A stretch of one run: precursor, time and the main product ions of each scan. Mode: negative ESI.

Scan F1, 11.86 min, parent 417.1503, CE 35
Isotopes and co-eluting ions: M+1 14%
[149.0742 | 7 / 251.1092 | 8 / 269.0872 | 100 / 289.0320 | 11 / 398.9362 | 9]

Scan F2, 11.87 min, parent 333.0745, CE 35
[128.9243 | 11 / 146.9840 | 100 / 153.0013 | 5]

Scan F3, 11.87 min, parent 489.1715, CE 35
[146.9441 | 81 / 341.1668 | 100]

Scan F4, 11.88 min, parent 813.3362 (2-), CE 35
[441.3791 | 14 / 503.0992 | 69 / 545.3553 | 81 / 576.0043 | 9 / 605.1523 | 100 / 611.0543 | 7 / 647.2589 | 6 / 665.2969 | 76 / 671.3503 | 5]

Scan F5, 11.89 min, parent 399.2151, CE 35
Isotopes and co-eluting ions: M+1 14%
[129.0150 | 9 / 146.9951 | 100]

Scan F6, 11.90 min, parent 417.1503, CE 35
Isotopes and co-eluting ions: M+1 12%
[133.0293 | 10 / 148.8849 | 6 / 178.9869 | 33 / 208.9020 | 27 / 250.7399 | 9 / 269.0923 | 100 / 287.2061 | 23 / 290.2795 | 4 / 399.2937 | 34]

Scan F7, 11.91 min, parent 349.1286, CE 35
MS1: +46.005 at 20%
[128.9430 | 10 / 146.9712 | 100 / 251.0373 | 8 / 303.1384 | 6 / 313.0162 | 43 / 331.1273 | 47]

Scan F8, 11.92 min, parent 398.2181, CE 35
[147.0037 | 100 / 188.8902 | 11 / 250.0420 | 8 / 359.2856 | 73 / 379.9991 | 40]

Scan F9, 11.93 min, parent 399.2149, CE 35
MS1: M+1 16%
[129.0762 | 11 / 146.9313 | 100]

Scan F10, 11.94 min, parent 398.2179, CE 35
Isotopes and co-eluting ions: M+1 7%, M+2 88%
[146.0154 | 36 / 148.1718 | 100 / 380.7842 | 87]

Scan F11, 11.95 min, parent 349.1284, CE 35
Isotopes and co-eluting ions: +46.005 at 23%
[129.1450 | 6 / 147.0903 | 90 / 251.1925 | 14 / 313.0988 | 100 / 331.0969 | 68]

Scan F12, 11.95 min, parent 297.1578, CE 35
[129.0064 | 9 / 147.0954 | 100 / 147.9656 | 10 / 149.0629 | 13]

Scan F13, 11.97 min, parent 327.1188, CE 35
[129.0023 | 5 / 147.0627 | 100]

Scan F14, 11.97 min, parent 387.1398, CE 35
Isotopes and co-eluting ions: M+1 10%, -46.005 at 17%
[147.0606 | 14 / 148.9537 | 14 / 239.0864 | 100 / 341.1926 | 5]

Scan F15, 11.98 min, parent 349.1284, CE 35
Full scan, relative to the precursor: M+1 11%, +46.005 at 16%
[147.0429 | 40 / 251.1955 | 4 / 313.0853 | 100 / 331.1310 | 63]

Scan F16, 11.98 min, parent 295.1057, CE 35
[146.9821 | 100]

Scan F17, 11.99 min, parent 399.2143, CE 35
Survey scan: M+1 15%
[128.9139 | 10 / 146.9957 | 100 / 148.0546 | 62]

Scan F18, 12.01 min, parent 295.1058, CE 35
[129.0547 | 4 / 146.9748 | 100]

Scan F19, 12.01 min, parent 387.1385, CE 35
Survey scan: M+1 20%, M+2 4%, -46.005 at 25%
[128.9882 | 6 / 146.9800 | 35 / 149.0121 | 14 / 239.0005 | 100 / 341.2655 | 7]

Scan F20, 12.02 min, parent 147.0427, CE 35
[103.0255 | 4 / 128.9465 | 100]

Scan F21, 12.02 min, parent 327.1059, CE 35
[129.1216 | 7 / 146.9837 | 100 / 309.1126 | 15]

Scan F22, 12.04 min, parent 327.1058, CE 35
[128.9797 | 5 / 147.0502 | 100 / 309.0502 | 8]

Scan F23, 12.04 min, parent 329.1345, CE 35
[129.0551 | 7 / 146.9852 | 100]

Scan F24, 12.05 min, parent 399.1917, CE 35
[129.0504 | 43 / 147.0516 | 100 / 189.0921 | 10 / 195.0640 | 45 / 221.2310 | 18 / 245.2502 | 17 / 248.8706 | 5 / 251.1145 | 8 / 273.2131 | 30 / 301.1120 | 42 / 309.1964 | 83 / 326.8832 | 34 / 337.0658 | 18 / 338.9008 | 20 / 362.9559 | 9 / 381.4279 | 12]

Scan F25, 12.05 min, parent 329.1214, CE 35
[128.9406 | 6 / 146.9520 | 100]

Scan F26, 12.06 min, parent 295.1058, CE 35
[100.8977 | 15 / 131.1678 | 6 / 132.9774 | 15 / 146.9882 | 71 / 158.9229 | 14 / 165.0729 | 26 / 174.8093 | 9 / 187.1441 | 23 / 205.1416 | 36 / 222.9944 | 100 / 241.1941 | 19 / 277.2884 | 58 / 277.8918 | 22]

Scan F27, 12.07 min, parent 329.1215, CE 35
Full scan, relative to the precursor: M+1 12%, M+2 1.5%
[129.0334 | 7 / 146.9599 | 100]

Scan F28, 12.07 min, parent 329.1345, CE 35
[129.0826 | 7 / 146.9931 | 100]

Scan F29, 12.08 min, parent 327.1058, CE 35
[96.9628 | 24 / 199.0345 | 40 / 248.0917 | 69 / 267.1740 | 14 / 283.1285 | 20 / 309.2358 | 100]

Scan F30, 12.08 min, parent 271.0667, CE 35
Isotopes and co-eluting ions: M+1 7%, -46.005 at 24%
[86.8945 | 13 / 88.9025 | 100 / 133.0839 | 6 / 136.9777 | 8 / 150.8820 | 40 / 163.0703 | 7 / 164.9484 | 34 / 253.0853 | 20]

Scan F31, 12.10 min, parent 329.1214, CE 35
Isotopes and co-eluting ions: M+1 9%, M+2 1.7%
[128.9803 | 7 / 146.9605 | 100]

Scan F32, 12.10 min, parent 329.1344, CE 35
[129.0373 | 8 / 146.9939 | 100]

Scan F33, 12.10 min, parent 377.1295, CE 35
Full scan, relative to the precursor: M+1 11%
[194.9988 | 100]

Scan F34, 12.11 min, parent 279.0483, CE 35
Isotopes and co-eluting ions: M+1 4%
[96.8766 | 100]

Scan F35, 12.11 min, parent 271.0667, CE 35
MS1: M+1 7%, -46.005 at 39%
[86.9471 | 22 / 137.0414 | 10 / 150.9778 | 100 / 165.0390 | 36 / 168.9556 | 6 / 183.0558 | 8 / 253.1947 | 31]

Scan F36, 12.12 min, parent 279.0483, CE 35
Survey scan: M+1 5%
[96.9265 | 100]

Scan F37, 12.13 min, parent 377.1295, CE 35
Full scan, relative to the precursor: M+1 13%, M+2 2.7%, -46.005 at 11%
[195.1212 | 100]

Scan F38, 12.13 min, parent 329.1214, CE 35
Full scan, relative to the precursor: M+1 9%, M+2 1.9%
[128.9943 | 5 / 130.1283 | 4 / 147.0110 | 100 / 147.9710 | 53]

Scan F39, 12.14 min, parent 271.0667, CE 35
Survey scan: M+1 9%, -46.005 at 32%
[87.0471 | 25 / 132.9523 | 7 / 136.9197 | 16 / 145.1103 | 5 / 151.0000 | 100 / 164.9412 | 52 / 174.8593 | 5 / 181.0225 | 9 / 253.0548 | 54]

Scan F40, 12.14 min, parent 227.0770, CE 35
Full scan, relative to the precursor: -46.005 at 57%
[181.0007 | 100]

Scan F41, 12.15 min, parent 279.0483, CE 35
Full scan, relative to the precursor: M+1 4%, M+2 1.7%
[96.8662 | 100]

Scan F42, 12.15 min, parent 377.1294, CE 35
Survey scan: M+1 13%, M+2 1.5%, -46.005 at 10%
[195.0694 | 100 / 280.9833 | 5]

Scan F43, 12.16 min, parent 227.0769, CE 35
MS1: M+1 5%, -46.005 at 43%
[180.9907 | 100]

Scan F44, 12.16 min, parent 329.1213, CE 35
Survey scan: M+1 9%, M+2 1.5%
[129.0143 | 7 / 146.9542 | 100 / 148.0331 | 79]

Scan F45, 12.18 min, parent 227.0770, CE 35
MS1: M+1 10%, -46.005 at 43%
[181.0210 | 100]

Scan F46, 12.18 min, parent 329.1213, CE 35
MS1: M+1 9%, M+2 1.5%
[128.8806 | 7 / 130.0328 | 6 / 146.9780 | 100 / 148.0700 | 66]

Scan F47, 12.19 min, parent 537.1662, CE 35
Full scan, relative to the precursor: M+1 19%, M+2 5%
[280.2349 | 6 / 325.1725 | 100]

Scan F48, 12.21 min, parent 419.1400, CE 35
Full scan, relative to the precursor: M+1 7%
[128.9847 | 8 / 147.0740 | 9 / 203.0121 | 7 / 237.1191 | 51 / 238.9852 | 8 / 245.2290 | 5 / 257.0723 | 9 / 283.1241 | 23 / 287.0861 | 5 / 321.0847 | 12 / 329.2367 | 8 / 334.8160 | 8 / 343.3787 | 4 / 383.1448 | 14 / 400.9288 | 100]

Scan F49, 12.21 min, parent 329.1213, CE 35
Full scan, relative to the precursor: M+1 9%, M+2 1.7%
[146.9100 | 100 / 148.0332 | 74]

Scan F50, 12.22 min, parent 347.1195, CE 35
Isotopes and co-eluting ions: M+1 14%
[164.9736 | 100 / 311.0984 | 4 / 328.9717 | 23]

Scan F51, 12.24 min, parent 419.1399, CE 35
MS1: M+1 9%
[147.1130 | 5 / 237.0911 | 100 / 241.1553 | 8 / 271.2072 | 10 / 275.2137 | 5 / 283.0357 | 13 / 321.1507 | 11 / 331.0175 | 4 / 392.0588 | 14 / 401.0434 | 100]

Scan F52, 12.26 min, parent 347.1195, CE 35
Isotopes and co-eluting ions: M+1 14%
[164.9765 | 100 / 181.1188 | 8 / 310.9340 | 5 / 329.0012 | 30]

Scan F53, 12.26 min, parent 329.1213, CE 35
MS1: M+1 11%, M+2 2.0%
[111.0365 | 4 / 129.0188 | 5 / 147.0114 | 100 / 148.0766 | 72]

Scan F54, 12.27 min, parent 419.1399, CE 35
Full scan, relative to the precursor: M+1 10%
[128.9685 | 16 / 147.0677 | 15 / 237.1378 | 48 / 241.2150 | 18 / 257.0214 | 41 / 270.8834 | 26 / 282.9741 | 21 / 321.0833 | 19 / 328.8762 | 50 / 331.0642 | 12 / 382.8455 | 30 / 387.2842 | 24 / 389.2237 | 53 / 401.3095 | 100]

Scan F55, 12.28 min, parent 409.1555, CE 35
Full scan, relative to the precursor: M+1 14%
[184.9008 | 100 / 186.0910 | 12 / 198.8108 | 23 / 243.0253 | 15 / 261.0011 | 10 / 281.0434 | 20 / 286.8420 | 15 / 310.9432 | 14 / 335.1360 | 21 / 336.8995 | 7 / 349.2147 | 15 / 361.0577 | 59 / 391.2184 | 56]

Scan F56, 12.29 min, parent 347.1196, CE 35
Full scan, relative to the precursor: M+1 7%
[165.0839 | 100 / 310.9881 | 12 / 329.1135 | 43]

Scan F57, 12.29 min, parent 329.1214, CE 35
[129.0371 | 7 / 147.0461 | 100 / 148.0182 | 61]

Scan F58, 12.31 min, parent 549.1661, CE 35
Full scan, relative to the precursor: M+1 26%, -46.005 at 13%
[325.1429 | 10 / 503.2193 | 100]

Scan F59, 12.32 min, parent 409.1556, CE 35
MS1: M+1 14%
[185.0075 | 100 / 206.8881 | 19 / 251.1767 | 17 / 267.2854 | 14 / 286.8860 | 17 / 293.3644 | 18 / 319.2677 | 10 / 337.1721 | 68 / 347.2589 | 14 / 371.2467 | 23 / 390.4348 | 24]

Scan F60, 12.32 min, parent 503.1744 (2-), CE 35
[160.9323 | 6 / 179.0169 | 29 / 221.1361 | 28 / 249.1696 | 21 / 262.8586 | 10 / 323.1177 | 100 / 341.1569 | 26]

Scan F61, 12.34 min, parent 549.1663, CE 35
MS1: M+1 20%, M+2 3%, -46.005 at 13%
[503.1971 | 100]

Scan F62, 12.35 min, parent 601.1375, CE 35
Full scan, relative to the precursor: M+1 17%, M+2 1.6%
[323.1482 | 4 / 439.1501 | 15 / 503.3166 | 100 / 583.2119 | 16]

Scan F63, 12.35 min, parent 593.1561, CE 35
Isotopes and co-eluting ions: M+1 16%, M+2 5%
[323.0439 | 5 / 431.3026 | 9 / 443.1395 | 8 / 495.3786 | 11 / 503.2563 | 100]

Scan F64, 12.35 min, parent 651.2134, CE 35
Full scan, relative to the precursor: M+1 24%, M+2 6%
[503.2195 | 100]

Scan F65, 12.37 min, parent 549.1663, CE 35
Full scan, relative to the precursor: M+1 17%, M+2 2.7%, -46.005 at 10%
[503.2989 | 100]

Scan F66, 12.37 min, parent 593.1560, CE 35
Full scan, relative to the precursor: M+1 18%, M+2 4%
[503.1772 | 100 / 504.0068 | 4]

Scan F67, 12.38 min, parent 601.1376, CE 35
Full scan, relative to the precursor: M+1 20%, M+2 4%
[259.0703 | 4 / 439.2148 | 13 / 503.2033 | 100 / 583.2466 | 21]

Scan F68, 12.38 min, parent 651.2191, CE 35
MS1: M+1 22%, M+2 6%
[503.2332 | 100]

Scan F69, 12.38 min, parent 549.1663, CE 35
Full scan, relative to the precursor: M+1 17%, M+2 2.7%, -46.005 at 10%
[491.4523 | 6 / 504.3456 | 100]

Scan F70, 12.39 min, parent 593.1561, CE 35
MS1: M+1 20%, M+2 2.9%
[503.2735 | 100]

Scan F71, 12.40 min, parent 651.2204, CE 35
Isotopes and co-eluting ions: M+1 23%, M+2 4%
[503.2213 | 100]

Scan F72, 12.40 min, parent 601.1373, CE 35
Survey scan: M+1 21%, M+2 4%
[439.1770 | 14 / 503.2659 | 100 / 583.4042 | 22]

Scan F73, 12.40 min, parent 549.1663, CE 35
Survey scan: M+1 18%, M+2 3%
[503.0828 | 4 / 504.3000 | 100]

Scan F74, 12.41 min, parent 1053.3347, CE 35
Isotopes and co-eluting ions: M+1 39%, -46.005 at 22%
[888.9471 | 100]

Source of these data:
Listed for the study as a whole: Petroselinum crispum, blank sample
Mass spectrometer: LTQ-FT (Thermo Fisher Scientific)
Run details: treatment: cultivation shelf grown, 15N labeled; tissue: root; cultivar: Paramount; organism: Petroselinum crispum
Data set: LC-MS analysis of parsley
